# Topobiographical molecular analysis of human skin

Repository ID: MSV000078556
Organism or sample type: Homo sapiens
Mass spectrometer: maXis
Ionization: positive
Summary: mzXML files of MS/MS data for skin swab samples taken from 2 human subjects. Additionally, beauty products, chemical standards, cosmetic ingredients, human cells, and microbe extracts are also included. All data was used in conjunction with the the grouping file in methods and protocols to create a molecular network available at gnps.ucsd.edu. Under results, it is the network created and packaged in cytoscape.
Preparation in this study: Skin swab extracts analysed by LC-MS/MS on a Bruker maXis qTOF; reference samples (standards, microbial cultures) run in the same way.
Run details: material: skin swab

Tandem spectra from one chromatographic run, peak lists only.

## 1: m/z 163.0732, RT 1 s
strong (>30%): 163.0733 105.0332
medium (5-30%): 117.0530 107.0863 161.1238 135.0582 129.0679 139.9867 106.0399 131.0509 126.9759 141.0638 141.9649 123.0790

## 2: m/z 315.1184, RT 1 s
strong (>30%): 149.0590
medium (5-30%): 105.0334 150.0635 203.0588 210.8956 128.1098 281.1508 279.1908 106.0396 177.1026 128.0580 151.0628 282.8770 291.0507

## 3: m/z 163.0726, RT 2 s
strong (>30%): 163.0744 105.0328
medium (5-30%): 106.0374 145.9963
weak (<5%): 121.0449 89.0622 126.0455 161.0177 139.9828 161.1085 137.0942 145.0505 123.0745 133.9765

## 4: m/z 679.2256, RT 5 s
strong (>30%): 365.1358 337.1043
medium (5-30%): 366.1369 338.1072 367.1443
weak (<5%): 447.1381 525.0512 339.1388 396.2422 318.1718 455.8659 283.9178 338.2131 636.3165

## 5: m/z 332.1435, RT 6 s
strong (>30%): 149.0594
medium (5-30%): 105.0333 150.0622 315.1209
weak (<5%): 192.9075 109.0994 296.0748 95.0744 157.1087 235.0918 310.9817 106.0354 165.8723 275.1227

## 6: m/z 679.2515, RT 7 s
strong (>30%): 365.1351 337.1037
medium (5-30%): 366.1358 338.1032 163.0742
weak (<5%): 367.1484 481.0932 565.2250

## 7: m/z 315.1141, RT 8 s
strong (>30%): 149.0588 105.0320
medium (5-30%): 150.0641 151.0595 198.0192 279.2338 137.9990 183.0303 106.0313 107.0409 312.0521 273.1116
weak (<5%): 215.1028 167.0729

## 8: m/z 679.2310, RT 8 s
strong (>30%): 365.1354 337.1039
medium (5-30%): 338.1074 366.1376
weak (<5%): 337.1960 368.1226 601.5091 289.8646 363.1008 164.0772 405.8733 163.0703 244.0898 419.9601

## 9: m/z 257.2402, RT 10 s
strong (>30%): 163.0737 239.1270
medium (5-30%): 105.0331 164.0770 225.1406 207.1386 149.1310 218.0136 197.0047 95.0840 133.9120 220.2090 238.1898 109.1035

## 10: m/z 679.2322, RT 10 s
strong (>30%): 365.1353 337.1041
medium (5-30%): 338.1048 366.1338
weak (<5%): 218.9658 467.4242 177.0361 565.6451 316.9773 628.0275 270.9242 612.5984 332.0435 421.8686

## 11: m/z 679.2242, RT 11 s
strong (>30%): 365.1350 337.1029 366.1351
medium (5-30%): 367.1416 338.1104 465.1962 595.9530 676.9556 197.1248 455.7168 420.0087
weak (<5%): 366.2061 159.8618 337.1897

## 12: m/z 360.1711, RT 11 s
strong (>30%): 163.0736 105.0322
medium (5-30%): 164.0760 343.1493
weak (<5%): 301.1387 106.0346 285.0375 173.1297 180.0007 275.9212 297.2801 313.1169 226.8553 261.2023

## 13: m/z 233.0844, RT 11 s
strong (>30%): 213.9233 209.0649 193.0594 218.0652 96.0909 111.0140 205.9843 111.0496 193.9250 145.9266 107.0861 149.9649 166.9391 193.0041

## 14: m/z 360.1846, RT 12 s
strong (>30%): 163.0746 105.0336
medium (5-30%): 164.0786 341.1482
weak (<5%): 209.9036 335.1270 224.9910 237.0409 313.1970 207.9523 270.9116 322.9846 114.9531 277.0985

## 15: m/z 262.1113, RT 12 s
strong (>30%): 262.1121 223.9939 242.0000
medium (5-30%): 226.0538 244.9978 203.0323 169.0550 237.1144 143.9998 255.0793 174.9896 197.0078 222.0246 125.0944

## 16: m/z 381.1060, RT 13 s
strong (>30%): 381.1082
medium (5-30%): 203.0511 335.0262 234.9485
weak (<5%): 141.9457 179.9980 324.9272 331.2049 317.0221 206.9413 245.0130 365.0922 186.9211 295.1881

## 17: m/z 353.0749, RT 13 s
strong (>30%): 264.0762 272.0659 265.0716
medium (5-30%): 265.0202 179.0428 148.9660 186.1635 203.0444 197.0187 255.0790 158.9956 196.0321 234.0808 291.0842

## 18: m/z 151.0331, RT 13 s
strong (>30%): 110.0079 128.0182
medium (5-30%): 137.0267 129.0201 119.0148 111.0081 123.0362 112.0071 146.0285 109.0288 149.0574 138.0294 143.0020 127.0362

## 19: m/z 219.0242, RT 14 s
strong (>30%): 219.0253 200.0434
medium (5-30%): 191.0363 98.9740 209.0510
weak (<5%): 110.9734 154.9973 182.9931 155.0270 182.0321 183.0558 129.0043 143.0164 170.9957

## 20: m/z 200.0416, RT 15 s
strong (>30%): 200.0427 145.0482 191.0384
medium (5-30%): 163.0582 155.0289 98.9736 127.0392 180.0847 198.0954 179.0335 170.0331 177.0070 192.0385 110.9725

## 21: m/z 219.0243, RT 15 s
strong (>30%): 219.0260
medium (5-30%): 200.0431 191.0384
weak (<5%): 209.0500 203.0523 98.9773 182.0340 161.0305 143.0733 177.0084 208.0471 128.9994 200.1260 209.0922

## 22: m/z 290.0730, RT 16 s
strong (>30%): 200.0429 290.0757
medium (5-30%): 209.0474 191.0370 281.0695 158.9952 201.0485 98.9764 164.0358 140.0197
weak (<5%): 237.0238 177.0079 110.0117 189.0087

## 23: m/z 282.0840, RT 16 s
strong (>30%): 192.0542
medium (5-30%): 193.0551 183.0488 282.0836 201.0600 143.0190 173.0288 273.0804 200.0442 184.0509 167.0181 163.0643 203.0401
weak (<5%): 264.0784

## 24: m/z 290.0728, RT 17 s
strong (>30%): 200.0439
medium (5-30%): 290.0757 201.0516 191.0369 202.0416 209.0473 98.9738 219.0190 158.9933 146.0240 155.0277 128.9866 97.0279 128.0216

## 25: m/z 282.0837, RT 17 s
strong (>30%): 192.0545
medium (5-30%): 193.0563 273.0824 183.0484 173.0261 282.0841 200.0464 280.1391 201.0621 203.0388 263.0634 156.0226 263.1271 264.1067

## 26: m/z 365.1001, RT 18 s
strong (>30%): 203.0508 290.0682 183.0460 273.0823 363.0678 185.0382 185.0121 264.0746 275.0648
medium (5-30%): 141.0303 348.1214 119.0168 330.1584 148.0451

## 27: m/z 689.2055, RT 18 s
strong (>30%): 689.2105 527.1557
medium (5-30%): 365.1031 528.1606 597.1942 529.1567 516.1617
weak (<5%): 597.6798 347.0913 467.1359 408.1024 325.1112 426.1312 145.0511

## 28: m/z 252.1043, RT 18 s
strong (>30%): 234.0958 252.1068
medium (5-30%): 216.0860 235.0992 102.0538 188.0894 250.1262 138.0524 143.0567 217.0838 98.0345
weak (<5%): 115.0658 93.0899 98.0605

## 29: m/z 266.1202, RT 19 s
strong (>30%): 266.1227 248.1105
medium (5-30%): 200.0419 109.0279 182.0802 230.1001 249.1145 97.0267 98.9732 250.0968 110.0609 264.1091 128.0693 192.0568

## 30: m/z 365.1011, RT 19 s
strong (>30%): 203.0508 192.0536 205.0709 273.0788 363.0630 274.0714 187.0588
medium (5-30%): 290.0700 185.0423 113.0363 138.0340 108.0408 200.0470 344.1251

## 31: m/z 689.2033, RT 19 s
strong (>30%): 689.2096 527.1559 365.1049
medium (5-30%): 528.1602 597.1796 163.0580 509.1473 596.1844 347.1024 326.1117 467.1385 353.0922 479.1326 517.6559

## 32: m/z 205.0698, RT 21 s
strong (>30%): 203.0511
medium (5-30%): 127.0396 109.0278 187.0605 205.0675 169.0495 184.0320 145.0495 99.0463 140.0006 97.0281 159.0232 173.0146 115.0894

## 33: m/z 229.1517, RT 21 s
strong (>30%): 229.1534
medium (5-30%): 167.0684 105.0320 149.0589 142.0841 186.9917 211.0962 209.0770 206.0355 177.0547 118.9454 206.1954 129.0526 107.0470

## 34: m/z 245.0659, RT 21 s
strong (>30%): 113.0347 203.0515 243.1068 200.0400 130.0518 133.0476 208.0265
medium (5-30%): 101.0249 209.0026 215.0938 183.0785 169.1452 228.0726 230.1036

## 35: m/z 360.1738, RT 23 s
strong (>30%): 163.0742 105.0336
medium (5-30%): 164.0776 145.0466 272.0624 106.0363 182.0762 325.1142
weak (<5%): 165.0811 358.1758 343.1472 161.0430 113.0342 127.0380

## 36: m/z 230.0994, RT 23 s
strong (>30%): 230.1007 149.0581 142.0850 182.0786 194.0790 212.0905 209.0574
medium (5-30%): 143.0907 211.0984 211.0399 168.0740 140.0760 141.0203 184.1120

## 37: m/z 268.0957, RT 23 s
strong (>30%): 136.0612
medium (5-30%): 137.0622

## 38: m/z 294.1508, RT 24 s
strong (>30%): 276.1418 294.1540
medium (5-30%): 230.1389 277.1487 258.1267 248.1471 161.0676 212.1248 275.1341 125.0913 145.0681 160.0529 140.9857 144.9556

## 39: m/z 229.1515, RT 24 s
strong (>30%): 229.1536
medium (5-30%): 211.0956 105.0331 149.0583 194.0808 177.0527 142.0820 209.1498 133.1081 191.0399 103.0574 187.0898 96.0773 195.0952

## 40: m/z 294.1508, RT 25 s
strong (>30%): 276.1433
medium (5-30%): 294.1535 277.1462 230.1382 258.1315 272.0613 212.1284 222.0779
weak (<5%): 96.0433 100.0403 132.1009 248.9878 158.0047 155.1017

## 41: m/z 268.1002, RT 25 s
strong (>30%): 268.1030 136.0613
medium (5-30%): 207.0530 249.0191 255.1618 145.0491 227.0623
weak (<5%): 122.0577 167.0344 227.0293 266.1614 137.0619 219.0691 223.0526

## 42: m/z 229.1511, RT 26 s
strong (>30%): 229.1551
medium (5-30%): 149.0583 142.0845 167.0683 209.1478 106.0372 209.0751 182.0827 212.0942 150.0593 227.0868 105.0337 194.0813 124.0758

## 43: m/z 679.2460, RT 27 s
strong (>30%): 365.1344 337.1040
medium (5-30%): 366.1389 367.1485 389.0408 521.2041 273.0493 339.1058 343.1487 599.6188 193.0099 239.1146 243.0907 340.1207

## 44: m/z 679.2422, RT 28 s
strong (>30%): 365.1352 337.1018
medium (5-30%): 338.1063 366.1347 397.4298 243.0160 434.0135 301.0868 248.9654 445.9149 193.9831 239.0743 303.1071 366.0196

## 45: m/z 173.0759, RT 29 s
strong (>30%): 173.0766
medium (5-30%): 155.1035
weak (<5%): 157.0812 146.0581 162.0389 153.0944 84.9713 137.0946 139.0009 139.0331 97.9906 114.0977 125.0519 137.0267

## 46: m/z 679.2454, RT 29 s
strong (>30%): 365.1333 337.1028
medium (5-30%): 366.1371 339.1084 338.1089 367.1412 119.0495 438.2069 149.0549 199.0639 531.9796 301.0731 351.9434 109.0661

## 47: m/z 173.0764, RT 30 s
strong (>30%): 173.0770
medium (5-30%): 155.1055 171.0988 153.0876 153.0510 171.0071 137.0269 137.0990 108.0905 105.0326 156.9593 150.0135 161.0557 125.0958

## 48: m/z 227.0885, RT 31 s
strong (>30%): 167.0698 209.0805 227.0904 177.0550 149.0583
medium (5-30%): 123.0424 121.0624 209.1517 105.0322 134.0355 168.0747 211.0969 150.0623 106.0386

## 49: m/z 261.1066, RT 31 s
strong (>30%): 261.1093 227.0904
medium (5-30%): 167.0665 228.0915 245.0693 207.0645 194.0332 205.0980 219.0102 242.1122 259.0893 129.0928 220.9712 155.0027

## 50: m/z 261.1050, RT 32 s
strong (>30%): 227.0911 209.0830
medium (5-30%): 191.0220 207.1472 121.0667 113.0359 190.9519 222.9940 243.1090 240.0467 111.0119 127.0093 155.0025 224.1028

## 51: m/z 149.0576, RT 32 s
strong (>30%): 149.0589
medium (5-30%): 106.0374 105.0334 113.9618 128.0376 130.0068 109.0599 132.0025 127.0317 128.9458

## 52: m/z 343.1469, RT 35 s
strong (>30%): 163.0751 105.0333
medium (5-30%): 164.0805
weak (<5%): 287.0757 341.0565 223.1281 104.9899 263.0633 84.0575 213.9847 327.0636 150.9700 155.0696 224.0229

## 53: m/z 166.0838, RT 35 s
strong (>30%): 120.0794 166.0838
medium (5-30%): 103.0527 164.0749 121.0855 145.0012 122.0774 123.0464 107.0492 111.0791 109.0476 149.0618 91.0527 123.1187

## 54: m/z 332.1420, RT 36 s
strong (>30%): 149.0585
medium (5-30%): 105.0329 106.0368 150.0598 315.1205 316.1201 325.0744
weak (<5%): 105.1406 104.8737 211.9362 151.0609 183.1218 191.0153 213.0956

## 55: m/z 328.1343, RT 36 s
strong (>30%): 310.1283 285.2773 303.2897 267.2647
medium (5-30%): 286.2805 326.0887 264.1203 326.1675 292.1157 311.1333 268.2705 200.0667 132.0816 166.0849

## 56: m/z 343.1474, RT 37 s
strong (>30%): 163.0744
medium (5-30%): 105.0331 164.0779
weak (<5%): 119.0019 165.0846 210.0878 119.0897 159.0333 167.1036 183.1163 236.0988 252.9687 173.0722 271.0454

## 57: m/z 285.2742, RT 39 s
strong (>30%): 285.2781
medium (5-30%): 247.2408 283.1497 105.0325 189.1213 209.1495 163.1541 97.0993 244.0401 185.0612 256.9943 225.1489 245.0505 103.0694

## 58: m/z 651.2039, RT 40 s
strong (>30%): 337.1036
medium (5-30%): 338.1076 365.1338 340.1093 632.8799 183.8137 337.1445 296.0233 326.1144 445.1386 509.0743 338.1798 325.1350 333.1422

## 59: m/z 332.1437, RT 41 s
strong (>30%): 149.0595
medium (5-30%): 105.0331 155.0341 150.0621 106.0367
weak (<5%): 315.1201 109.0325 171.0662 157.0563 167.0702 197.0467 144.0617 246.0661 312.1414

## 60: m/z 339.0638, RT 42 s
strong (>30%): 337.1028
weak (<5%): 293.0073

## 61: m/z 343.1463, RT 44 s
strong (>30%): 163.0741 105.0326
medium (5-30%): 164.0766
weak (<5%): 183.0302 123.0789 341.1625 97.0620 183.0974 106.0385 197.0801 241.0366 246.1034 298.1274 307.1927

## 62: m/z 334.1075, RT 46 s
strong (>30%): 149.0583
medium (5-30%): 105.0321 137.0600 150.0637 155.0335 315.1280
weak (<5%): 145.0491 180.0836 332.1549 137.0224 245.0507 269.1064 262.0742 276.0768

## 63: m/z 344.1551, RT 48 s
strong (>30%): 163.0743 105.0330
medium (5-30%): 164.0801 169.0859 106.0392 212.0839 209.1495 326.0071 263.0470 182.0794 259.1374 267.0735 309.2179

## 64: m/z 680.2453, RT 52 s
strong (>30%): 365.1342 337.1036 366.1373
medium (5-30%): 367.1363 338.1075 339.0968 519.0770 406.1493 365.2479 244.9601 319.1971 340.1020 424.0480 499.6000

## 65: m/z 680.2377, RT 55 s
strong (>30%): 365.1353 337.1037
medium (5-30%): 366.1359 338.1056
weak (<5%): 367.1449 243.0989 338.0413 324.1396 343.1635 368.1418 405.0527 435.0999 632.4557 105.0326

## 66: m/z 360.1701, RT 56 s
strong (>30%): 163.0745 105.0327
medium (5-30%): 164.0770 165.0805
weak (<5%): 136.9314 106.0355 135.0373 157.0800 264.0733 297.1089 185.1640 199.1426 146.0612 301.0492

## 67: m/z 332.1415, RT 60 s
strong (>30%): 149.0592 105.0324
medium (5-30%): 150.0607 185.1341 261.0642 159.0985 169.0470 229.0315 139.0073 165.1228 167.9167 273.0621 295.2064
weak (<5%): 106.0353

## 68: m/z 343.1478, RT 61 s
strong (>30%): 163.0739 105.0326
medium (5-30%): 164.0760 327.0052 182.0549 232.0228 298.0517 313.2046 277.0351
weak (<5%): 167.0726 262.0544 327.0736 183.0973 305.2372

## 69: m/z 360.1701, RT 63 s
strong (>30%): 163.0744
medium (5-30%): 105.0331 164.0785 106.0346
weak (<5%): 276.0367 119.0452 177.0018 255.0853 321.0966 172.0588 231.1002 343.1482 319.6839 315.0794

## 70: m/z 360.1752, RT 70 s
strong (>30%): 163.0746
medium (5-30%): 105.0331 164.0793
weak (<5%): 156.0267 267.0704 323.0238 237.9939 247.0778 261.1192 231.0099

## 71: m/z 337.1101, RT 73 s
strong (>30%): 157.0889 266.9437 115.0555 220.1976 129.0476 288.0161 313.1876 187.9720 241.0924 243.0133 295.9998 105.0652 130.0637 237.0654

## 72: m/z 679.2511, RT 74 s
strong (>30%): 365.1349 337.1035 366.1400
medium (5-30%): 338.1057 394.1550 367.1414 624.0781 271.1207 337.2117 328.9859 399.0566 466.0370 249.0691 369.1429

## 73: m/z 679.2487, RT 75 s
strong (>30%): 365.1331 337.1022
medium (5-30%): 366.1418 338.1067 236.0469 367.1382 334.9848
weak (<5%): 167.0679 369.1145 316.9988 337.1765 163.0721 261.1125 316.0014

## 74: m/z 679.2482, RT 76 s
strong (>30%): 365.1349 337.1038
medium (5-30%): 366.1368 220.2032 338.1090 591.1625 338.1579 339.1317 366.1985 368.1452 632.8200 150.0585 336.8065 588.0536

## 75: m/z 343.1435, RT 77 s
strong (>30%): 163.0741 105.0331
medium (5-30%): 164.0761 106.0338 235.0490 247.0899 91.0564 104.8980 149.0557 208.0581 113.9703 167.0650 225.0770 291.1825

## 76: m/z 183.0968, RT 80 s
strong (>30%): 183.0988
medium (5-30%): 97.9674 165.0853 141.9601 115.9743 165.0133
weak (<5%): 181.0481 113.9632 137.0967 119.0888 141.0945 97.9928 103.9859 123.0085

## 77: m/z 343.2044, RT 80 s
strong (>30%): 163.0745 183.0981 105.0322
medium (5-30%): 184.1011 106.0360 164.0743
weak (<5%): 199.0755 241.0215 300.9839 185.1263 147.1132 162.0792 201.1200 215.0359

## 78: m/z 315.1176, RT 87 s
strong (>30%): 149.0582 105.0321
medium (5-30%): 150.0607 151.0643 243.0254 296.8690 181.0506 199.0752 272.9209 183.1001 215.0210
weak (<5%): 106.0337

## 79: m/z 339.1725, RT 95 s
strong (>30%): 337.1010 181.0816
medium (5-30%): 181.0426 182.0834 201.0945 163.0750 217.0579 297.0677 199.0949 137.0663 269.1243 105.0366 215.0561 230.0709

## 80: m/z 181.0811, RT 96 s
strong (>30%): 181.0830
medium (5-30%): 141.9565 113.9612 159.9666 165.0891 114.9723 120.0366 125.0543 139.9843 163.0246 94.0402 142.0880 149.0621 179.0206

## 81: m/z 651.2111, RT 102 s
strong (>30%): 337.1028
medium (5-30%): 338.1057 353.1181 337.2373 450.1698 309.1752 386.1988 338.0703 473.0838 422.1262 545.0872
weak (<5%): 365.1247

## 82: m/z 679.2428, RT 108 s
strong (>30%): 365.1327 337.1044
medium (5-30%): 366.1371 338.1036 367.1360 380.0579 443.3662 253.0382 345.6610 462.5500 267.1221 195.0674 441.3090 563.0901

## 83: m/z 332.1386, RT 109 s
strong (>30%): 149.0586 105.0324
medium (5-30%): 150.0620 106.0374 111.0434 241.1724 110.9763 123.0382 273.0359
weak (<5%): 221.0449 200.0695

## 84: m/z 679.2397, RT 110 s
strong (>30%): 365.1339 337.1004
medium (5-30%): 366.1403 338.1050 367.1372 393.0193 498.0685 362.9493 368.1493 199.9740 463.1577 407.0677 587.2781 660.2131

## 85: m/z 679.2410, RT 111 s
strong (>30%): 365.1333 337.1016
medium (5-30%): 366.1378 338.1023 340.1095 163.0767 179.0045 361.1824
weak (<5%): 149.0582 464.8534 269.9762 535.6408 291.0470 337.1679

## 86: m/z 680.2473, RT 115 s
strong (>30%): 365.1352 337.1034
medium (5-30%): 366.1389 338.1056
weak (<5%): 554.7008 290.0610 406.9996 573.5318 317.1051

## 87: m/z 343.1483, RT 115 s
strong (>30%): 163.0744 105.0329
medium (5-30%): 106.0354 165.0808 195.0786 225.1072 302.0625 137.0547 335.1887 220.0176 302.1403 182.0204 273.0854
weak (<5%): 109.0268

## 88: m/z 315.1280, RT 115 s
strong (>30%): 149.0596 105.0322
medium (5-30%): 150.0592 149.0947 201.1199 273.1839 183.0949 261.0741 106.0374 208.0526 281.0374 169.0523 177.0926 238.9947

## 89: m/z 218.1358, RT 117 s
strong (>30%): 183.0993
medium (5-30%): 155.1036 137.0943 184.1040 201.1102 105.0318 188.0892 123.0415 125.0565 133.0210 166.0932 141.0590 167.1007 109.0330

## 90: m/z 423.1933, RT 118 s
strong (>30%): 223.0944 225.1091
medium (5-30%): 224.0959 365.1394 149.0559 183.1056 221.0805 226.1124 203.0701 278.1153 389.1388 215.0241 271.1045 361.1222

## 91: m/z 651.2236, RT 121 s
strong (>30%): 291.0845 139.0371 337.1035
medium (5-30%): 292.0879 123.0424 338.1057 147.0418 207.0627 273.0716 119.0517 140.0402 199.0932 365.1346 293.0940
